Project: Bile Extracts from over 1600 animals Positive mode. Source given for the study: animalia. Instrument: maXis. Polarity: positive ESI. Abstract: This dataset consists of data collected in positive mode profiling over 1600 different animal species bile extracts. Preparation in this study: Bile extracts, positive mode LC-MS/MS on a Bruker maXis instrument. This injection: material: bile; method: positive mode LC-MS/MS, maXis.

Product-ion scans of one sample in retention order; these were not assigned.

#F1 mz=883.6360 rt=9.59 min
223.0849 41
226.9514 59
319.2152 40
333.2115 35
461.2136 54
475.2377 54
559.3619 39
573.3823 107
591.3893 36
813.6364 38
815.6666 37
880.6136 35
881.6134 40
883.6396 1000

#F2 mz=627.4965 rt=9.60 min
305.2044 93
317.2484 244
319.2231 1000
320.2224 239
333.1750 141
333.2366 674
334.2123 118
334.2473 153
335.2551 116
347.2545 152
372.2880 92
561.3021 160
625.4709 143
627.4891 588

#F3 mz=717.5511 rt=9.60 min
209.1181 94
221.1144 83
265.1252 73
321.1984 110
333.2478 75
363.2539 72
379.2505 130
423.2564 130
647.5211 110
648.5166 104
714.5647 99
715.4832 77
715.5333 220
717.5573 1000

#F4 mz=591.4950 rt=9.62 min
209.1525 18
225.0795 46
299.2397 18
331.2224 52
332.2235 74
333.2346 160
334.2401 102
335.2534 296
336.2541 84
361.2838 21
588.4535 77
589.3710 29
589.4750 343
591.4948 1000

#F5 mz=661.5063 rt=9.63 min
221.1151 643
223.0959 385
235.1313 485
237.1097 448
251.1280 515
265.1383 681
277.1376 420
279.1549 634
291.1574 353
293.1750 441
307.1865 344
591.4948 908
592.4976 419
659.5276 1000

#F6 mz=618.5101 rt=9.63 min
319.2275 80
321.2371 275
322.2455 84
332.2329 80
333.2157 83
333.2441 111
335.2526 695
336.2563 144
393.9748 78
477.9878 87
540.0104 175
615.5005 285
616.4973 151
618.5147 1000

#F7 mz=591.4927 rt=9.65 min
109.1066 27
225.0741 32
307.2283 14
331.2060 36
332.2303 45
333.2368 610
334.2416 158
335.1488 17
335.2551 355
336.2552 102
588.4749 59
589.4785 564
589.5692 16
591.4918 1000

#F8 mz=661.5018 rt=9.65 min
221.1145 700
223.0937 308
235.1309 350
237.1117 609
249.1477 204
251.1236 271
265.1385 489
279.1536 428
293.1717 225
307.1805 237
335.2526 201
591.4904 1000
592.4911 253
659.5220 641

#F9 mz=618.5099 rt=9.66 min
209.1132 79
319.2240 74
321.2361 180
322.2421 83
333.2369 537
334.2387 187
335.2494 591
336.2554 159
363.2458 61
455.9773 65
540.0046 197
615.4964 647
616.4940 477
618.5138 1000

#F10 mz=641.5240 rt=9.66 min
245.1187 51
249.1445 34
286.1950 33
319.2154 30
321.2379 52
333.2284 31
347.2507 38
349.2351 76
349.2706 77
351.2494 42
639.4233 47
639.4689 34
639.5054 39
641.5308 1000

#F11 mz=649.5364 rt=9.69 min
221.1163 7
264.2735 19
349.2295 8
350.2375 8
351.2478 20
352.2350 11
589.4749 10
591.4853 29
592.5001 11
645.5038 12
646.5078 54
647.3970 8
647.5150 141
649.5348 1000

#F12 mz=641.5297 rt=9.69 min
245.1140 124
249.1435 99
263.1594 53
271.0910 51
286.1901 96
319.2182 38
321.2400 126
333.2230 45
349.2710 124
351.2471 39
361.2701 43
639.4440 49
639.5038 83
641.5323 1000

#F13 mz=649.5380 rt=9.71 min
264.2771 20
299.0606 9
333.2325 11
349.2330 16
351.2474 13
355.0662 13
363.2435 11
589.4567 20
591.5004 23
646.2988 10
646.5131 52
647.4216 25
647.5169 109
649.5361 1000

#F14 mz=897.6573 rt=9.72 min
226.9565 36
313.1306 21
489.2911 25
559.3347 32
559.3633 42
587.4068 67
589.4548 32
591.4976 23
615.4891 22
616.5100 22
830.6677 30
894.6881 23
895.6558 32
897.6542 1000

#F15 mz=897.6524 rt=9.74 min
226.9528 22
489.2911 17
517.2998 15
559.3622 62
560.3425 15
560.3764 17
561.3201 14
587.4006 26
588.4127 22
591.4652 23
827.5822 17
830.6833 18
895.6281 18
897.6541 1000

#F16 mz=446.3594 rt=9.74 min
107.9699 12
178.0876 31
180.0665 568
181.0688 55
194.0829 18
198.0775 18
208.0966 16
222.1144 18
250.1484 22
264.1546 12
292.1853 17
306.2116 13
444.3810 144
446.3590 1000

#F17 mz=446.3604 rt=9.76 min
162.0558 23
178.0844 39
180.0662 609
181.0694 88
194.0772 19
208.0961 15
222.1145 37
236.1069 16
236.1344 25
250.1432 36
292.1866 24
306.1947 14
444.3791 109
446.3589 1000

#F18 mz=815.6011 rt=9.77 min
153.1384 99
184.0729 102
291.1961 126
331.2198 221
332.2220 97
349.2313 351
350.2354 146
521.3430 1000
522.3408 244
557.4048 73
615.4877 110
812.6055 77
813.6513 204
815.6084 276

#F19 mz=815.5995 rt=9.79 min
153.1381 742
184.0749 200
291.1895 179
331.2193 183
349.2329 380
521.2521 188
521.3434 1000
522.3433 474
523.3411 174
685.4395 263
686.4308 236
813.5807 231
813.6627 446
815.6065 516

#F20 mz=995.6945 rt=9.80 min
226.9544 48
331.2216 549
332.2269 123
333.1343 54
333.2365 1000
334.2380 201
335.1826 39
335.2456 88
337.0949 65
337.2340 207
685.4368 866
686.3530 71
686.4360 455
687.4398 97

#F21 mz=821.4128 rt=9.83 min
158.9628 91
349.2441 44
522.3433 46
615.4946 64
616.4901 67
617.5156 44
685.4341 1000
686.4420 473
687.4436 92
687.5503 61
688.4389 52
818.6594 140
819.5891 109
819.6436 130

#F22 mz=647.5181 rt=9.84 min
209.1105 192
235.1172 35
263.1579 72
301.2131 63
325.2148 107
333.2382 58
349.2266 36
351.2433 98
363.2471 287
364.2559 62
391.2839 94
644.5209 38
645.4957 270
647.5197 1000

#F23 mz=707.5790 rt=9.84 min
235.1275 24
325.2195 28
439.1931 32
495.1920 34
495.2357 58
495.2626 80
496.2389 46
551.3222 86
552.3293 46
607.3945 57
663.4544 34
664.4629 26
705.5251 45
707.5767 1000

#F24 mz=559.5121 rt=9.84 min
158.9673 160
216.9187 71
218.9197 76
226.9577 54
303.2316 72
304.2115 76
559.5122 1000

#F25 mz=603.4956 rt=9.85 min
306.2479 95
325.2090 103
327.2216 116
331.2215 58
333.2331 780
334.2474 231
335.2497 88
347.2317 60
348.2417 56
361.2703 87
463.2760 58
601.4733 111
601.5183 95
603.4888 1000

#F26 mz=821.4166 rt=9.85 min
158.9659 298
226.9505 209
547.2906 114
615.4896 120
685.3217 117
685.3527 156
685.4349 1000
686.4371 441
687.4398 117
817.6164 252
818.6330 364
819.4716 97
819.5504 106
819.6364 375

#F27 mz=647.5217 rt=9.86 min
209.1166 170
221.1215 41
235.1291 30
263.1406 26
263.1628 48
301.2186 44
325.2079 54
333.2374 42
351.2441 53
363.2464 231
364.2560 41
391.2715 55
645.5077 187
647.5206 1000

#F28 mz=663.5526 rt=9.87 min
235.1302 39
297.1256 49
325.2017 36
377.2703 40
439.1982 128
495.2655 226
496.2567 54
551.3307 114
552.3050 41
552.3261 48
607.3860 45
660.5177 40
661.5201 161
663.5519 1000

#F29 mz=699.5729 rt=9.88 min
200.9625 23
226.9388 37
235.1268 20
264.2534 21
333.2348 22
362.9258 20
561.3102 87
629.5170 22
631.4798 25
631.5221 19
632.5460 20
696.5321 41
697.5142 43
699.5735 1000

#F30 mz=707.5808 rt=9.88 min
158.9712 47
200.9563 72
226.9498 44
301.2059 60
319.2067 40
495.2574 94
551.3247 150
552.3052 52
607.3822 43
607.4090 69
663.4523 54
704.5529 48
705.5295 128
707.5834 1000

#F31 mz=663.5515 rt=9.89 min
158.9657 52
223.0901 53
226.9541 59
293.1722 38
439.2033 111
495.2678 216
496.1936 43
496.2586 102
551.2871 39
551.3388 57
660.5379 69
661.4456 69
661.5125 212
663.5516 1000

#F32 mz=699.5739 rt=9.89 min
226.9548 68
262.1831 31
333.2352 50
334.2401 26
335.2513 28
561.3090 35
562.3013 30
632.5513 26
638.4459 29
696.5233 66
697.4127 26
697.4587 24
697.5460 74
699.5742 1000

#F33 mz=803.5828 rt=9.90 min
211.0944 115
221.1108 148
226.9533 168
243.1366 197
323.1237 154
378.1782 340
379.1825 231
419.2510 164
435.1571 112
435.2473 1000
436.2473 328
476.3246 262
801.5446 159
801.6357 338

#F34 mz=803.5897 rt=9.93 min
221.1162 168
225.1136 164
226.9528 281
235.1335 270
249.1475 128
323.1364 132
378.1767 460
379.1774 111
419.2517 198
435.2488 1000
436.2530 330
476.3260 144
723.5466 125
801.6280 271

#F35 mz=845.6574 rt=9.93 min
158.9688 122
195.0929 122
209.1081 144
379.2435 523
380.2454 181
549.3846 120
551.3561 369
552.3557 190
552.3963 123
841.6083 118
842.5891 123
843.5978 299
843.6528 249
845.6699 1000

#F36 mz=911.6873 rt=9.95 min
226.9008 139
226.9529 284
250.1534 92
270.9862 91
601.3912 113
615.4506 87
616.4982 124
617.4442 86
655.4866 159
685.4149 99
843.6445 91
908.6282 114
909.6915 239
911.6888 1000

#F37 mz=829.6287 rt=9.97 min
209.1162 92
216.9241 107
226.9474 190
331.2189 217
333.2369 99
349.2320 366
533.3434 108
535.3596 1000
536.3615 332
537.3676 199
825.5067 124
826.6343 180
827.5437 149
827.6716 528

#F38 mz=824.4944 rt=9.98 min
158.9672 201
226.9531 85
319.2191 93
331.2141 85
452.2430 75
485.3523 89
534.3380 70
542.2476 120
571.3223 71
685.4381 113
686.4413 132
704.5316 92
822.6150 127
824.4931 1000

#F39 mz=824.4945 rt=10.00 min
158.9610 116
226.9592 95
291.1893 140
304.9889 103
319.2002 82
319.2275 140
333.2453 92
542.2520 125
599.4127 79
619.5201 86
685.4481 179
686.4409 95
704.5285 159
824.4994 1000

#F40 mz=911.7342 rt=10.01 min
158.9664 105
200.9473 72
226.9433 134
319.2190 88
327.1369 146
363.2524 84
603.4700 60
613.4644 65
615.3405 60
615.4057 64
615.4942 170
909.6602 162
909.7633 68
911.7322 1000

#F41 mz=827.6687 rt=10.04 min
226.9493 115
291.1942 189
293.2094 77
319.2224 146
331.2251 83
349.2393 159
535.3616 357
536.3676 124
599.4544 85
824.4951 451
825.5019 275
825.6132 105
825.6671 90
827.6736 1000

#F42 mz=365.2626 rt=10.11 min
158.9686 68
233.9874 52
338.3140 42
363.1778 44
363.2157 94
365.2617 1000

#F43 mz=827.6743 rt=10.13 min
209.1216 60
226.9568 58
291.1592 78
291.1864 258
319.2219 129
333.2400 67
535.3488 185
542.2499 64
543.2361 58
571.4235 117
585.4231 58
824.4913 360
825.5027 207
827.6713 1000

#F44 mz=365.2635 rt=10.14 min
158.9254 63
158.9698 112
184.8869 94
190.9193 54
209.0866 49
226.9090 46
234.1918 48
363.2089 49
363.2582 66
365.2629 1000

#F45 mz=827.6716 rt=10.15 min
226.9513 120
291.1353 72
291.1927 199
319.2261 115
535.3580 135
542.2517 83
573.4397 79
585.4450 112
599.4573 73
824.4998 320
825.5033 195
825.5895 90
825.6421 86
827.6762 1000

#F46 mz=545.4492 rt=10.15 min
135.0022 72
142.9414 777
153.1450 76
158.9669 70
204.0715 52
226.9474 60
289.2126 231
317.2244 63
479.2452 244
479.3123 1000
480.2623 86
480.3093 140
505.3232 89
545.4539 100

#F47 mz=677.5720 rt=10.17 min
135.0096 17
200.9526 24
269.9956 18
270.9765 16
311.1336 18
365.2750 19
366.2775 24
479.3209 46
619.5173 17
674.4757 15
674.5172 21
674.5881 19
675.5458 66
677.5683 1000

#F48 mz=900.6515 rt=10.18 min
158.9671 32
226.9484 59
333.2423 29
829.6879 56
830.6849 59
832.4304 30
832.5088 63
832.6680 1000
833.6702 470
834.6703 162
856.6232 28
897.7039 58
898.6566 42
898.7194 36

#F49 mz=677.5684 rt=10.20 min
158.9632 13
200.9405 13
291.1899 14
352.2552 10
365.2627 20
366.2719 14
380.2635 11
418.2592 14
419.3117 12
480.2831 10
674.4874 14
674.5515 17
675.5480 65
677.5670 1000

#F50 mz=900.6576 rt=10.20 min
105.0019 41
226.9515 74
673.4420 39
829.6624 84
830.7083 55
832.4880 60
832.6638 1000
833.5220 49
833.6725 572
834.6511 116
834.6893 114
897.6815 55
897.7161 77
898.7299 38

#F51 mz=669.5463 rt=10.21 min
226.9523 91
240.0942 90
319.2238 574
320.2242 198
347.2552 148
361.2435 126
361.2766 117
375.2167 93
375.2818 1000
376.2877 354
377.2790 140
377.2992 127
387.2755 89
669.5473 356

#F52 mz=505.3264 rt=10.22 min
142.9405 1000
144.9409 165
149.0163 49
175.9626 56
183.9590 75
371.1819 54
374.3536 53

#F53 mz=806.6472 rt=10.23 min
226.9504 73
235.1351 63
252.2696 37
255.1751 56
264.2651 251
309.2790 36
331.2214 49
435.2462 94
436.2536 55
479.3215 44
803.6133 99
804.5408 52
804.6061 90
806.6467 1000

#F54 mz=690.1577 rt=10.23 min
167.0585 61
225.0388 63
239.0926 65
358.0645 46
360.0314 52
361.0124 101
362.0247 53
619.5223 75
620.5262 74
686.4383 96
687.4760 45
687.5646 58
688.5511 54
690.1607 1000

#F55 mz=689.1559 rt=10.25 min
167.0558 99
225.0432 78
239.0953 65
241.0926 61
299.0585 49
357.0634 72
359.0270 88
360.0273 84
361.0222 119
619.5104 57
685.4286 80
686.4390 75
687.5513 87
689.1561 1000

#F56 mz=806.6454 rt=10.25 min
158.9676 42
226.9448 55
264.2708 64
265.2690 40
435.2517 133
436.2615 37
479.3081 47
505.3349 49
630.6350 44
802.6533 37
803.5818 86
803.6477 73
804.6314 148
806.6492 1000

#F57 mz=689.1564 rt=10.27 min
149.0421 74
167.0567 107
225.0480 101
239.0987 107
241.0939 92
356.0730 91
359.0297 151
360.0219 73
361.0205 125
685.4200 150
685.5522 75
686.4396 247
687.5505 99
689.1575 1000

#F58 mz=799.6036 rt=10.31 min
211.0968 1000
225.1093 575
226.9504 146
303.2228 118
317.2406 254
318.2522 96
333.2411 126
435.2267 102
505.3467 287
506.3440 97
517.3193 104
597.4699 119
797.6023 86
799.6010 411

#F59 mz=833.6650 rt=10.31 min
226.1064 97
226.9515 229
505.3242 87
573.4553 125
575.4365 101
697.5537 97
829.6393 193
829.6929 251
830.6042 139
830.6951 194
831.5255 144
831.6268 208
831.6991 152
833.6709 1000

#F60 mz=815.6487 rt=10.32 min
158.9631 106
184.0751 104
216.9252 98
225.1097 99
226.9559 110
333.2325 120
377.2721 92
479.3005 86
519.3575 104
547.2883 127
562.4023 85
813.5654 102
813.6332 179
815.6509 1000

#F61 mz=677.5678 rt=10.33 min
158.9647 50
200.9535 146
226.9553 73
270.9401 42
311.1425 185
336.9317 67
351.2576 62
363.2485 70
365.2531 145
391.2874 80
674.5275 40
675.4596 45
675.5477 462
677.5710 1000

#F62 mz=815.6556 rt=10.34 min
184.0746 122
200.9504 130
225.1113 87
226.9518 92
253.1387 66
264.2670 63
267.1519 70
291.1963 95
377.2324 62
479.3116 141
747.5796 57
813.5740 74
813.6578 221
815.6605 1000

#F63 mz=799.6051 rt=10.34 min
158.9665 209
211.0923 1000
212.1038 167
225.0744 122
225.1097 761
226.9404 171
303.2203 156
317.2391 239
443.3523 101
505.3508 523
506.3528 127
517.3572 94
797.5705 172
799.6021 274

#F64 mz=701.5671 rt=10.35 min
158.9655 298
226.9501 1000
263.1616 116
335.2380 88
335.2652 144
362.9211 99
363.2430 379
505.3349 84
506.3288 117
698.5129 128
698.5518 124
699.4523 95
699.5499 142
701.5613 558

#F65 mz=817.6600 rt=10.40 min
184.0769 176
226.9521 116
269.1586 92
377.1729 99
377.2431 108
479.3014 136
519.3682 85
533.3719 149
547.2757 123
615.2950 97
814.5811 91
814.6553 169
815.6705 488
817.6522 1000

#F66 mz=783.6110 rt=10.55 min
209.1048 50
226.9499 219
247.0870 52
265.2639 49
347.2175 59
489.3320 55
490.3341 53
501.3588 55
517.3019 302
518.2548 50
518.3174 126
652.4854 44
781.6237 103
783.6125 1000

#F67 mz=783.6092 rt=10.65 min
158.9668 133
175.0461 117
226.9522 239
264.2788 117
361.2731 113
515.3036 134
517.2472 110
517.3188 1000
518.3079 154
597.4769 134
647.5134 114
648.5750 119
715.5590 138
781.5597 226

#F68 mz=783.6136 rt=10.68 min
158.9677 96
226.9531 114
264.2635 71
333.2342 83
379.2531 62
419.2544 144
460.3223 64
517.2792 329
517.3133 299
518.2946 143
717.5477 72
718.6851 60
780.5861 65
783.6133 1000

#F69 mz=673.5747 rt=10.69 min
132.9918 72
200.9501 199
250.1392 85
262.1642 54
321.2356 68
333.2360 227
335.2513 237
336.2552 91
365.2637 143
377.3059 154
670.5507 53
670.6258 57
671.5417 280
673.5742 1000

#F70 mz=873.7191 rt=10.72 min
158.9657 670
226.9503 1000
294.9409 213
318.2485 94
351.2490 200
352.2513 72
362.9315 102
533.3327 66
599.4987 67
618.4929 71
806.6550 75
869.7240 131
870.6928 68
871.6718 137

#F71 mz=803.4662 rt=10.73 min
158.9224 68
158.9425 131
158.9678 560
184.0806 103
209.1186 107
226.9529 1000
317.2361 207
362.9203 69
430.9236 112
507.3402 77
520.3294 69
599.4810 79
601.5144 114
801.6478 96

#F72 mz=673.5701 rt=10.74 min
200.9539 157
226.9509 181
321.2376 89
333.1982 186
333.2381 830
334.2408 210
335.2585 269
336.2573 120
365.2682 147
377.3093 164
670.5637 113
671.4606 138
671.5572 994
673.5687 1000

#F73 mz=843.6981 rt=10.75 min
158.9657 655
226.9150 198
226.9499 975
319.2214 315
321.2449 224
333.2445 161
545.4538 173
573.4779 161
587.4622 427
588.4828 156
615.4927 300
841.4658 170
841.6244 421
841.6824 1000

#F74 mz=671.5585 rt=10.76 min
158.9677 140
318.2419 106
321.2352 92
333.2388 904
334.2423 317
335.2545 392
365.2657 119
377.3045 72
378.3151 99
386.2760 123
669.4239 105
669.5374 124
669.6243 286
671.5563 1000

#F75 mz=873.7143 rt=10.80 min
158.9687 361
226.9517 1000
227.9398 76
317.2322 83
323.2118 79
327.2480 67
328.8871 64
351.2460 175
362.9266 135
604.4212 86
869.7197 88
870.7369 124
871.6479 187
873.7134 736

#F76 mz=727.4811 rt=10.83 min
158.9628 54
225.1186 54
226.9450 79
248.1015 71
284.9745 57
363.2885 84
365.3080 65
385.2032 64
573.3344 50
685.3849 101
685.4402 267
686.4167 118
686.4742 94
727.4803 1000

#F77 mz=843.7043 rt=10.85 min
226.9526 155
234.0878 55
291.2046 66
293.2001 62
319.2151 123
321.2371 75
377.2734 52
585.4426 136
587.4712 95
601.4702 56
615.4738 55
841.5500 59
841.6901 742
843.6974 1000

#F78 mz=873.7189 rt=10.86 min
158.9672 327
226.8955 95
226.9532 772
317.2486 77
323.2172 180
351.2459 298
617.4794 232
645.5095 88
743.5876 91
869.7319 93
870.6577 84
870.7211 136
871.7081 281
873.7107 1000

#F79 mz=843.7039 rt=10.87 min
158.9684 76
226.9489 168
291.1940 67
293.2020 98
319.2203 148
320.2276 64
585.4560 74
587.4424 87
587.4641 99
613.4761 83
615.4953 74
841.6086 161
841.6899 676
843.6979 1000

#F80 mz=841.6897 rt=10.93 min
158.9672 96
226.9512 387
291.1884 63
293.2079 98
319.2197 249
362.9250 58
430.9124 75
523.4775 70
585.4485 118
586.4523 60
587.4641 122
588.4675 62
615.4865 97
841.6895 1000

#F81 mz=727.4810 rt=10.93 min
226.9520 86
276.1908 43
363.2254 61
391.3056 44
656.5817 70
657.5856 43
662.5963 45
685.3304 50
685.4326 236
686.3743 60
686.4480 134
723.5914 49
725.5618 59
727.4810 1000

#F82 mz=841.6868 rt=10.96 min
158.9635 86
226.9523 306
291.1868 161
293.2048 75
319.2154 175
321.2315 71
362.9305 58
430.9168 53
585.4119 52
585.4531 124
587.4453 96
587.4650 105
613.4803 51
841.6861 1000

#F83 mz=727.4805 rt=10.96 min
158.9597 65
226.9517 100
357.1758 60
363.2385 81
369.3469 61
656.5927 62
657.5344 77
657.6047 118
685.3731 99
685.4305 276
686.4070 146
686.4388 150
725.4694 68
727.4759 1000

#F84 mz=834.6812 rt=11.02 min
148.9731 44
158.9648 79
226.9102 92
226.9504 393
294.9390 92
362.9279 109
547.4046 65
577.4634 41
830.6732 40
831.5637 42
831.6553 153
832.6084 51
832.6687 75
834.6840 1000

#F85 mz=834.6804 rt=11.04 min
158.9695 35
205.1781 23
226.9490 173
238.1535 21
279.2031 21
362.9278 34
524.2930 27
563.3552 21
830.6716 25
831.6794 106
832.5494 21
832.5891 26
832.6862 74
834.6793 1000

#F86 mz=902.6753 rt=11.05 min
158.9633 45
216.9094 50
226.9501 159
324.2214 51
351.2457 86
362.9232 146
430.8897 47
832.6516 48
832.7030 44
834.6866 1000
835.6818 473
836.6794 199
899.7194 118
900.7376 122

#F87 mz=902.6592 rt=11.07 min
158.9632 126
226.9505 355
325.2013 64
391.2813 61
831.6556 78
834.5158 96
834.6811 1000
835.5861 84
835.6889 719
836.6412 76
836.6860 144
856.6555 65
899.7225 145
900.7255 179

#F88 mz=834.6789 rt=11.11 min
151.1540 16
158.9634 48
200.9602 18
217.0796 15
226.9540 130
253.1345 27
294.9379 28
362.9442 16
377.3069 16
430.9036 17
830.6802 21
831.6643 53
832.6749 58
834.6794 1000

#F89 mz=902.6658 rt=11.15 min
158.9738 65
226.9511 388
294.9432 67
362.8966 68
362.9283 141
831.6547 69
834.6811 1000
834.7736 60
835.6829 529
836.6890 205
837.6857 63
899.7139 107
900.7024 130
900.7532 140

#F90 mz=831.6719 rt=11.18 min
158.9712 257
225.1137 369
226.9504 450
239.1251 293
357.0628 278
362.9135 305
455.2372 236
488.9724 317
547.4094 426
553.4480 248
827.6209 296
827.6724 393
828.6526 317
829.6656 1000

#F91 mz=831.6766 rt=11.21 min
135.0024 143
225.1124 143
226.9534 327
253.1402 207
293.2117 112
490.9020 132
547.4078 165
761.5557 117
827.6793 289
828.6577 128
828.7031 130
829.6091 150
829.6954 419
831.6666 1000
